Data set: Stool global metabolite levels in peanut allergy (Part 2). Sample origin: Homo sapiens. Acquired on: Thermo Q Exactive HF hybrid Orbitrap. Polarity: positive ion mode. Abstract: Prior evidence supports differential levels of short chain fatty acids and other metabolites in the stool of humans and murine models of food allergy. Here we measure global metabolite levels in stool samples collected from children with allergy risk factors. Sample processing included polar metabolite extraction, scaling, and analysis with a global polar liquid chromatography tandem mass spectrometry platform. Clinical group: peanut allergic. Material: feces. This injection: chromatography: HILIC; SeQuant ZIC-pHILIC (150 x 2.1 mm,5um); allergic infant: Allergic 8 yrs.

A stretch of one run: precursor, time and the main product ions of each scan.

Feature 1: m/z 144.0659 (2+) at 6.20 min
56.0505[1.4%]  70.0659[9.9%]  78.6028[1.1%]  85.9107[1.1%]  86.3610[1.0%]  89.9666[1.0%]  98.0606[30.7%]  115.0505[100.0%]  144.0658[20.2%]

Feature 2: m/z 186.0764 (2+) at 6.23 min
53.0395[9.2%]  55.0551[7.8%]  56.0504[42.3%]  60.0453[8.9%]  70.0660[16.6%]  80.0501[5.3%]  81.0342[20.1%]  96.0814[8.7%]  98.0606[37.6%]  112.0761[15.6%]  116.0709[24.6%]  126.0552[23.2%]  127.0394[6.6%]  128.0706[6.8%]  140.0705[10.2%]  144.0657[100.0%]  158.0810[7.2%]  186.0762[80.6%]

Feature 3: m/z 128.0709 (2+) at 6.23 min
55.0552[8.1%]  58.0660[11.9%]  64.4067[2.2%]  69.0345[9.0%]  70.6859[2.2%]  77.9315[2.2%]  78.7024[2.5%]  78.7119[2.1%]  78.7296[2.4%]  78.7583[2.0%]  82.0658[100.0%]  82.3083[2.5%]  86.0607[34.2%]  86.0896[2.1%]  100.0762[3.0%]  109.5796[2.0%]  128.0711[55.4%]  131.6949[2.4%]

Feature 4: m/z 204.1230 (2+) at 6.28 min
53.0395[2.4%]  55.0189[4.4%]  56.0504[21.2%]  60.0454[5.0%]  70.0660[9.1%]  81.0340[7.1%]  84.0458[2.7%]  98.0605[15.6%]  112.0763[2.3%]  112.1126[9.8%]  116.0708[9.9%]  126.0553[11.0%]  144.0656[40.0%]  158.0810[5.7%]  158.1176[85.0%]  186.0762[100.0%]  186.1132[4.5%]  204.1233[15.0%]

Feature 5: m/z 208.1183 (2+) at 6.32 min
56.0504[15.2%]  57.0345[5.5%]  62.0610[6.6%]  69.0342[26.4%]  72.0454[13.7%]  74.0608[29.5%]  81.0344[13.0%]  83.0500[7.4%]  85.6600[5.7%]  86.3599[5.8%]  90.0554[20.9%]  99.0445[68.8%]  132.0659[6.5%]  144.1025[15.8%]  172.0968[17.8%]  180.1234[46.1%]  190.1077[100.0%]  208.1151[33.8%]

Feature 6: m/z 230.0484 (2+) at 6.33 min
58.9959[12.3%]  70.0658[4.9%]  71.0499[4.6%]  98.0605[4.9%]  100.0220[4.2%]  115.0215[3.9%]  126.0553[10.8%]  138.0549[6.7%]  140.0709[3.1%]  182.0808[1.7%]  184.0427[46.5%]  184.0948[7.7%]  189.1232[3.8%]  194.0810[5.9%]  202.0533[2.9%]  212.0911[5.7%]  212.1113[3.7%]  230.0482[100.0%]

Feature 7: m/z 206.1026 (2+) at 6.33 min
74.0066[7.3%]  78.7429[4.9%]  86.0606[6.5%]  96.2234[5.0%]  111.0445[5.2%]  112.0761[15.5%]  116.0528[4.5%]  121.7825[5.6%]  128.0712[5.9%]  153.5067[6.5%]  160.0788[24.8%]  164.0909[5.1%]  170.0812[14.1%]  171.0655[15.2%]  178.1077[5.0%]  188.0392[5.1%]  188.0920[100.0%]  206.1027[48.6%]

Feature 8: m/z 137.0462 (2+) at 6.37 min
55.0299[1.1%]  83.0249[0.9%]  93.0091[1.2%]  110.0353[7.6%]  119.0358[0.5%]  120.0196[1.1%]  120.0390[1.5%]  137.0461[100.0%]

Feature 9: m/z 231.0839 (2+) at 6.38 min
74.0245[4.8%]  84.0814[13.3%]  88.0765[4.2%]  118.0655[7.4%]  130.0653[20.8%]  143.0730[26.2%]  144.0809[7.4%]  146.0601[4.1%]  154.0655[5.7%]  156.0814[4.5%]  158.0965[100.0%]  167.0731[3.8%]  168.0809[17.5%]  168.1381[10.2%]  188.0708[34.4%]  213.1242[3.6%]  214.0863[46.4%]  231.0838[94.4%]

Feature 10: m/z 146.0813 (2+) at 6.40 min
55.0553[5.0%]  58.0661[1.6%]  70.0659[5.3%]  72.0816[12.4%]  74.0609[4.8%]  77.9401[1.6%]  78.9079[1.7%]  82.0659[22.6%]  82.4523[1.8%]  82.4785[1.6%]  86.0607[9.0%]  86.2684[1.6%]  86.2748[1.8%]  86.3582[1.6%]  100.0762[100.0%]  100.1126[18.5%]  128.0709[15.9%]  146.0812[46.6%]

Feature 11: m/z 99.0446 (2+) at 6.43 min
64.4165[1.2%]  69.0343[100.0%]  75.5943[1.3%]  77.7856[1.1%]  78.8847[1.4%]  78.9115[1.4%]  78.9475[1.4%]  81.0454[22.4%]  82.4300[1.1%]  82.4654[1.6%]  82.4969[1.6%]  86.2135[1.6%]  86.2198[1.3%]  86.2577[1.8%]  86.3564[1.1%]  90.3111[1.2%]  90.3176[1.3%]  99.0448[11.0%]

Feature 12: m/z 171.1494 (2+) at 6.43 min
58.0660[3.7%]  68.0501[2.7%]  81.0454[3.8%]  95.0610[26.0%]  96.0688[100.0%]  97.0765[23.6%]  125.0712[78.2%]  171.1492[8.7%]

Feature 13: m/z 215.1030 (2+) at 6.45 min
70.0659[99.8%]  70.1734[2.7%]  72.0816[26.9%]  72.9814[2.7%]  76.1793[2.7%]  79.4362[2.9%]  100.1040[2.8%]  116.0710[41.7%]  120.0685[2.8%]  121.0763[3.5%]  133.0761[8.0%]  137.0706[3.4%]  167.0817[20.7%]  169.0972[15.6%]  179.0822[24.3%]  197.0926[57.8%]  198.0665[2.9%]  215.1032[100.0%]

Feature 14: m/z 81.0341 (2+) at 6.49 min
51.0237[1.7%]  53.0395[66.6%]  72.3854[1.3%]  72.4063[1.1%]  75.5149[1.1%]  75.5194[1.1%]  75.6345[1.1%]  77.9426[1.0%]  78.8828[1.7%]  78.9605[1.7%]  81.0342[100.0%]  86.1597[1.1%]  86.2169[1.4%]  86.2223[1.2%]  86.2980[1.2%]  86.3054[1.4%]  86.3231[1.4%]  96.2260[1.1%]

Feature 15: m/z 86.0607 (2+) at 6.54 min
69.0342[6.2%]  72.6746[0.6%]  72.6846[0.7%]  75.8177[0.5%]  75.9364[0.6%]  77.9371[0.6%]  79.0947[0.5%]  79.1609[0.8%]  79.1659[0.7%]  79.2149[0.5%]  79.2283[0.5%]  82.7053[0.5%]  82.7237[0.7%]  86.0607[100.0%]  94.9552[0.6%]  96.2187[0.5%]

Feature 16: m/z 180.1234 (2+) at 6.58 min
56.0506[1.5%]  56.9657[1.2%]  70.0661[3.7%]  74.0610[3.7%]  78.9071[1.1%]  82.0658[1.1%]  86.2175[1.2%]  86.2231[1.1%]  88.0765[4.6%]  91.0553[1.1%]  100.0763[1.2%]  118.0867[12.0%]  132.1025[3.0%]  133.0529[3.7%]  134.0971[1.1%]  144.1026[1.3%]  162.1125[9.2%]  180.1234[100.0%]

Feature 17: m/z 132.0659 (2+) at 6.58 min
54.6369[6.6%]  72.0450[9.6%]  75.0251[6.0%]  77.9446[7.4%]  78.2941[6.6%]  78.3997[7.3%]  78.4358[6.2%]  78.4408[6.1%]  86.0606[10.7%]  86.0971[54.3%]  89.5882[6.9%]  90.0556[100.0%]  96.0813[6.2%]  98.6115[5.9%]  107.8801[7.8%]  114.0555[11.4%]  114.0916[22.3%]  138.3544[6.3%]

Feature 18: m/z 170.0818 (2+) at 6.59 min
55.0189[2.5%]  70.6930[2.2%]  79.0550[2.4%]  80.0502[3.6%]  82.0660[3.7%]  84.0452[22.0%]  86.0604[3.0%]  87.0448[19.7%]  96.0811[10.7%]  99.0557[2.1%]  100.0761[2.2%]  110.0605[30.9%]  111.0447[2.9%]  124.0760[78.0%]  126.0550[3.0%]  128.0708[4.1%]  152.0706[36.5%]  170.0810[100.0%]

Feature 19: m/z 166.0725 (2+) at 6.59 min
55.0300[0.6%]  67.0298[0.8%]  69.0455[1.0%]  79.0299[0.9%]  94.0406[0.7%]  96.0561[1.1%]  107.0244[1.8%]  121.0509[0.6%]  124.0508[6.6%]  142.0610[1.2%]  149.0460[13.9%]  166.0726[100.0%]

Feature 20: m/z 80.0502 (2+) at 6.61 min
53.0395[1.5%]  80.0502[100.0%]

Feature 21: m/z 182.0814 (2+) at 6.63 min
72.0534[1.6%]  80.0498[1.0%]  85.7671[1.2%]  103.0397[1.4%]  107.8770[1.1%]  108.0448[4.8%]  108.0817[1.0%]  110.0603[6.8%]  121.7891[1.1%]  122.0601[5.1%]  124.0394[2.9%]  132.6370[1.2%]  136.0757[3.8%]  138.0189[1.8%]  138.0553[1.4%]  164.0344[4.0%]  164.0705[4.5%]  182.0812[100.0%]

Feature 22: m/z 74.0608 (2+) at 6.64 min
56.0504[83.0%]  57.0344[34.9%]  63.9364[2.2%]  66.5240[2.0%]  66.5554[2.2%]  69.2595[2.3%]  69.2703[2.4%]  72.1695[2.4%]  72.1858[3.0%]  72.2119[2.2%]  72.3082[2.1%]  74.0608[100.0%]  78.5337[2.1%]  78.5787[2.0%]  78.5834[3.4%]  78.6095[2.1%]  78.7358[2.0%]  82.2515[2.0%]

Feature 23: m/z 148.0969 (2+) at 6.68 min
67.0551[30.7%]  78.8284[12.2%]  78.8329[10.2%]  78.8486[10.0%]  82.3716[10.7%]  82.4703[9.7%]  82.4753[9.5%]  85.0655[34.6%]  86.0609[17.6%]  86.1587[13.3%]  86.1762[10.3%]  95.0502[13.9%]  100.0757[16.0%]  113.0601[56.6%]  130.0863[58.1%]  131.0704[100.0%]  148.0974[31.4%]  159.0662[10.4%]

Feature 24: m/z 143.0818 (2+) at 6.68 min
68.0505[1.4%]  78.0650[1.7%]  81.0454[81.5%]  81.5701[2.1%]  81.7013[1.4%]  81.7683[1.5%]  81.7941[1.5%]  82.0531[1.5%]  83.0612[1.4%]  85.3470[1.6%]  85.4179[1.5%]  85.4569[1.5%]  86.3601[1.9%]  95.0609[50.0%]  114.4112[1.4%]  120.6741[1.5%]  125.0712[60.4%]  143.0817[100.0%]

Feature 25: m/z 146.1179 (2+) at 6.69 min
56.0503[1.8%]  57.0580[1.8%]  69.0342[1.3%]  72.0817[6.2%]  73.0530[2.0%]  75.5823[1.5%]  77.9438[1.4%]  78.9057[1.4%]  80.0504[1.9%]  82.0659[15.8%]  84.0812[1.6%]  85.0892[4.4%]  86.0607[70.5%]  87.0448[3.5%]  100.0762[100.0%]  100.1126[87.8%]  128.0711[1.7%]  146.1176[45.0%]

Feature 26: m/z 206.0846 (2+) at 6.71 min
56.0504[2.2%]  60.0453[5.2%]  74.0067[13.0%]  85.0654[9.2%]  85.6021[2.4%]  100.0765[3.3%]  112.0762[5.5%]  116.0532[2.5%]  120.0118[6.5%]  129.0546[5.2%]  152.0708[6.4%]  160.0791[36.1%]  160.1333[13.1%]  164.0915[8.6%]  171.0657[5.2%]  188.0919[82.7%]  189.0578[7.9%]  206.0843[100.0%]

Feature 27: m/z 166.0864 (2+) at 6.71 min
55.0300[4.2%]  67.0298[4.7%]  69.0456[8.4%]  79.0299[6.6%]  94.0407[5.1%]  96.0564[6.3%]  103.0547[16.0%]  107.0243[11.4%]  120.0811[100.0%]  121.0515[3.7%]  124.0508[46.7%]  142.0610[8.6%]  149.0460[98.1%]

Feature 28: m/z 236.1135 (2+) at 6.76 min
58.0661[6.0%]  69.0345[2.4%]  81.0343[2.8%]  84.0451[9.1%]  85.6104[2.4%]  86.0971[82.0%]  87.1003[38.9%]  93.9523[2.4%]  96.0449[19.6%]  98.0606[5.5%]  126.0552[25.9%]  138.0550[100.0%]  144.0656[22.4%]  168.0655[43.9%]  176.0386[2.4%]  186.0763[28.2%]  204.0869[26.9%]  218.1031[2.9%]

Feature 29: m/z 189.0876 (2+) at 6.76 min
56.0504[4.4%]  59.0613[12.8%]  70.0660[4.0%]  75.0563[9.9%]  83.0613[12.3%]  84.0452[10.4%]  86.0971[86.2%]  88.0401[18.2%]  90.0558[3.9%]  101.0716[27.7%]  129.0660[37.4%]  130.0499[51.4%]  132.1021[77.2%]  143.0820[12.2%]  143.1178[100.0%]  147.0764[79.4%]  171.0772[4.8%]  189.0879[5.3%]

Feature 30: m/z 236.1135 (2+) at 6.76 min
58.0660[6.3%]  69.0343[3.8%]  70.6938[2.6%]  81.0345[3.4%]  84.0451[9.2%]  86.0970[82.7%]  87.1003[44.0%]  96.0450[17.7%]  98.0606[7.4%]  121.7791[2.9%]  126.0552[29.5%]  138.0551[100.0%]  144.0656[19.6%]  153.5907[3.3%]  168.0655[37.7%]  186.0762[34.4%]  204.0869[32.1%]  218.1030[2.9%]

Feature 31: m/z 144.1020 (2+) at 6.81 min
55.0187[6.3%]  55.0551[1.9%]  56.0504[7.2%]  70.0660[8.5%]  74.0244[1.4%]  81.0452[3.2%]  81.0705[4.1%]  82.0485[4.8%]  84.0452[6.9%]  85.8040[1.2%]  96.0641[3.9%]  97.0721[1.1%]  98.0606[42.5%]  98.0970[100.0%]  102.0553[1.6%]  126.0551[3.0%]  126.0747[5.5%]  144.1019[65.4%]

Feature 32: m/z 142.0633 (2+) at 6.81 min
54.0347[2.9%]  69.0536[5.4%]  95.0610[24.1%]  96.0639[100.0%]  97.0657[10.9%]  97.0720[87.1%]  98.0801[5.2%]  124.0593[13.0%]

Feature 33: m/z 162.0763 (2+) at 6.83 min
56.0502[15.7%]  58.0660[6.4%]  72.0452[3.1%]  74.0608[23.4%]  76.2879[2.3%]  79.6185[2.3%]  79.6437[2.8%]  84.0450[88.9%]  85.0290[2.6%]  102.0554[50.0%]  103.0395[2.7%]  106.0501[2.9%]  116.0709[26.0%]  120.0658[42.8%]  126.0552[7.4%]  144.0656[100.0%]  144.1024[3.1%]  162.0763[23.8%]

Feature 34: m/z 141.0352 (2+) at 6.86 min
54.0347[4.4%]  68.0503[6.6%]  95.0610[100.0%]  96.0688[83.0%]  97.0766[6.9%]  123.0556[13.4%]

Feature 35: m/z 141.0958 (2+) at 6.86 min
54.0347[4.4%]  68.0503[6.7%]  95.0610[100.0%]  96.0688[85.3%]  97.0766[6.8%]  123.0555[11.1%]

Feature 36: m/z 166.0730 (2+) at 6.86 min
79.0550[2.4%]  91.0548[1.9%]  93.0704[3.3%]  103.0548[18.3%]  107.0498[1.3%]  120.0812[100.0%]  131.0494[2.8%]  149.0459[1.4%]  149.0599[1.9%]  166.0723[7.4%]

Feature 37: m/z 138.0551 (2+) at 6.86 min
53.0395[0.6%]  67.0551[0.6%]  69.0342[0.8%]  78.0345[5.1%]  93.0581[0.6%]  94.0657[11.9%]  96.0449[21.8%]  96.2230[0.5%]  110.0599[0.5%]  124.0393[2.4%]  131.9480[0.7%]  138.0551[100.0%]  153.9074[0.6%]

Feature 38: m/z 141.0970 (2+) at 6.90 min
54.0346[3.8%]  68.0503[6.1%]  95.0610[100.0%]  96.0688[88.3%]  97.0765[6.5%]  123.0556[10.9%]

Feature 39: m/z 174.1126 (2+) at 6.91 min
56.0504[1.6%]  59.0500[4.9%]  68.0502[1.6%]  70.0659[29.3%]  82.0659[16.1%]  84.0451[12.2%]  85.7964[1.4%]  86.0607[8.2%]  96.0813[1.5%]  110.0606[4.0%]  110.0968[23.3%]  114.0554[17.7%]  128.0707[21.2%]  128.1073[54.0%]  132.0656[3.8%]  156.0657[56.5%]  156.1018[23.7%]  174.1126[100.0%]

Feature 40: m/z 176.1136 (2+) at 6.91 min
70.0659[1.1%]  85.0752[1.9%]  86.0607[2.8%]  90.0554[1.1%]  98.0604[2.0%]  98.0784[1.7%]  100.0761[1.0%]  100.0938[2.7%]  111.0815[15.9%]  112.0761[3.2%]  114.0730[1.3%]  129.1049[100.0%]  130.0864[5.2%]  130.1228[8.6%]  140.0806[2.5%]  158.0803[7.3%]  176.1134[8.8%]

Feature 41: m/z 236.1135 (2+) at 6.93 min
58.0661[3.7%]  68.0503[2.9%]  69.0342[2.8%]  81.0340[3.0%]  84.0451[11.1%]  86.0971[87.1%]  87.1004[43.6%]  87.1333[2.7%]  96.0449[22.3%]  98.0607[8.7%]  126.0553[25.4%]  138.0551[100.0%]  144.0658[28.0%]  168.0657[44.9%]  186.0764[34.9%]  204.0869[35.4%]  218.1022[9.4%]  236.1129[8.0%]

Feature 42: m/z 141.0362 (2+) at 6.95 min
68.0503[4.7%]  95.0610[100.0%]  96.0688[80.2%]  97.0767[7.4%]  123.0557[11.2%]

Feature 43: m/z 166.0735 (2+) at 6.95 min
79.0550[2.5%]  91.0550[1.7%]  93.0706[2.8%]  103.0548[17.2%]  107.0496[1.1%]  120.0812[100.0%]  131.0495[2.7%]  149.0599[1.8%]

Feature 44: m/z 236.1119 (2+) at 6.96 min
58.0661[4.1%]  69.0344[3.2%]  78.9455[3.2%]  81.0341[3.3%]  82.5548[3.5%]  84.0453[7.6%]  86.0971[100.0%]  87.1004[42.8%]  96.0450[16.8%]  98.0607[3.8%]  126.0552[20.7%]  138.0552[72.3%]  144.0659[16.7%]  168.0657[29.2%]  186.0764[24.9%]  200.0928[3.1%]  204.0870[26.6%]  236.1141[3.8%]

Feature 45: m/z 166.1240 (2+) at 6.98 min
79.0551[1.8%]  91.0548[1.7%]  93.0705[2.9%]  103.0547[17.3%]  107.0495[1.2%]  120.0811[100.0%]  131.0494[3.0%]  149.0600[2.2%]

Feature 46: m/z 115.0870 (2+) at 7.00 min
70.0659[100.0%]  87.0924[1.3%]  97.0766[5.8%]  115.0870[25.5%]

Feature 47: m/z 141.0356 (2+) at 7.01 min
54.0347[3.9%]  68.0502[6.5%]  95.0610[100.0%]  96.0687[81.7%]  97.0764[7.3%]  123.0556[13.3%]

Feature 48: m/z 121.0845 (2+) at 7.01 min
75.6476[0.7%]  78.0426[0.7%]  78.9725[0.8%]  78.9848[0.8%]  86.3252[0.7%]  86.3305[0.8%]  86.3543[0.7%]  90.4105[0.7%]  92.0583[5.2%]  93.0704[1.0%]  94.0739[6.3%]  94.6649[0.7%]  94.7507[0.7%]  95.0495[0.7%]  96.0530[2.4%]  103.0550[2.2%]  104.0581[40.0%]  121.0846[100.0%]

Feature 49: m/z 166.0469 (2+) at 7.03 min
79.0551[2.0%]  91.0549[1.5%]  93.0705[2.8%]  103.0547[15.7%]  107.0498[1.4%]  120.0811[100.0%]  131.0493[3.6%]  149.0600[1.9%]

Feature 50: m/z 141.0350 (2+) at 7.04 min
54.0347[4.6%]  68.0503[6.5%]  95.0610[100.0%]  96.0688[86.9%]  97.0767[6.9%]  123.0555[12.5%]

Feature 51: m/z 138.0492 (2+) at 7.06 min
55.0299[2.4%]  65.0395[2.1%]  67.0551[2.3%]  78.0345[17.0%]  79.0695[2.3%]  82.0405[5.0%]  82.6235[2.2%]  83.0441[6.0%]  93.0578[5.0%]  94.0408[4.5%]  94.0658[58.7%]  95.0374[3.6%]  95.0439[15.9%]  96.0450[100.0%]  110.0358[11.3%]  111.0390[38.0%]  120.0397[33.3%]  124.0398[13.3%]

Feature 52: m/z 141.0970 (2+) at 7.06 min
54.0346[3.9%]  68.0503[6.8%]  95.0610[100.0%]  96.0687[88.7%]  97.0765[6.2%]  123.0554[11.1%]

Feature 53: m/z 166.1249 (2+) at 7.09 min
79.0550[2.0%]  91.0548[1.8%]  93.0705[3.5%]  103.0547[20.8%]  107.0496[1.5%]  120.0811[100.0%]  131.0493[3.2%]  149.0599[2.0%]

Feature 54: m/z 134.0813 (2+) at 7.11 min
69.0343[26.4%]  72.3775[8.3%]  75.5029[8.1%]  78.7758[12.2%]  78.8068[10.8%]  82.2960[8.5%]  82.3466[8.9%]  86.0611[53.0%]  86.1311[9.2%]  90.1826[9.6%]  90.1892[8.3%]  94.4416[8.0%]  99.0444[55.6%]  107.8768[9.1%]  109.5723[9.1%]  116.0709[100.0%]  117.0550[29.8%]  134.0809[14.1%]

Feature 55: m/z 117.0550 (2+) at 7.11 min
54.1284[12.5%]  57.0344[11.1%]  69.0343[69.3%]  71.0501[52.0%]  72.0452[12.0%]  73.0293[100.0%]  75.3799[11.0%]  77.8051[11.3%]  81.0343[13.7%]  81.8424[13.8%]  86.3673[12.0%]  89.6554[11.4%]  96.2294[12.8%]  99.0442[26.2%]  107.8825[12.8%]  117.0551[21.2%]  121.7872[14.1%]  132.6747[12.5%]

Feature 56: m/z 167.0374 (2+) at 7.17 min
57.0344[24.3%]  65.0064[6.3%]  75.0448[19.6%]  80.0580[2.0%]  85.0291[2.0%]  87.0448[1.7%]  93.0552[5.5%]  94.0738[2.0%]  103.0395[15.3%]  103.0549[2.8%]  104.0581[16.9%]  119.0707[2.1%]  120.0811[15.1%]  121.0321[13.9%]  121.0846[100.0%]  132.0526[3.5%]  150.0647[2.0%]  167.0376[4.5%]

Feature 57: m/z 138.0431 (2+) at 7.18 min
55.0300[14.9%]  56.0334[10.4%]  78.0347[12.2%]  82.0409[17.4%]  83.0442[17.5%]  94.0408[18.0%]  94.0659[37.7%]  95.0375[10.4%]  95.0440[47.7%]  96.0449[58.6%]  110.0354[35.3%]  111.0321[16.5%]  111.0391[100.0%]  120.0397[98.0%]  124.0396[10.3%]

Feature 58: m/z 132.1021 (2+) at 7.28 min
58.0660[20.0%]  59.0738[14.3%]  70.6966[2.0%]  75.3033[1.6%]  75.3127[1.6%]  78.4995[1.4%]  78.5647[1.4%]  78.5702[2.1%]  78.6054[1.4%]  78.6117[1.6%]  85.9163[1.9%]  86.0607[1.9%]  86.0971[100.0%]  86.3632[1.5%]  96.2255[1.6%]  114.0553[4.2%]  115.0391[5.8%]  132.1020[87.4%]

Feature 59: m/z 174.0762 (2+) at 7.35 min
55.0551[1.4%]  56.0504[2.8%]  60.0453[3.8%]  67.0423[2.0%]  70.0661[3.3%]  82.0658[28.8%]  84.0450[31.9%]  86.0607[1.5%]  110.0605[7.1%]  110.0965[1.7%]  114.0552[2.2%]  128.0165[2.7%]  128.0708[29.2%]  128.1072[4.4%]  156.0656[100.0%]  156.1009[3.4%]  174.0762[56.7%]

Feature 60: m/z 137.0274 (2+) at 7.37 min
55.0187[16.6%]  55.0299[13.4%]  65.0064[7.4%]  67.0300[7.8%]  73.0292[17.6%]  82.0407[19.0%]  92.0246[6.0%]  94.0406[50.7%]  110.0353[100.0%]  119.0355[88.7%]
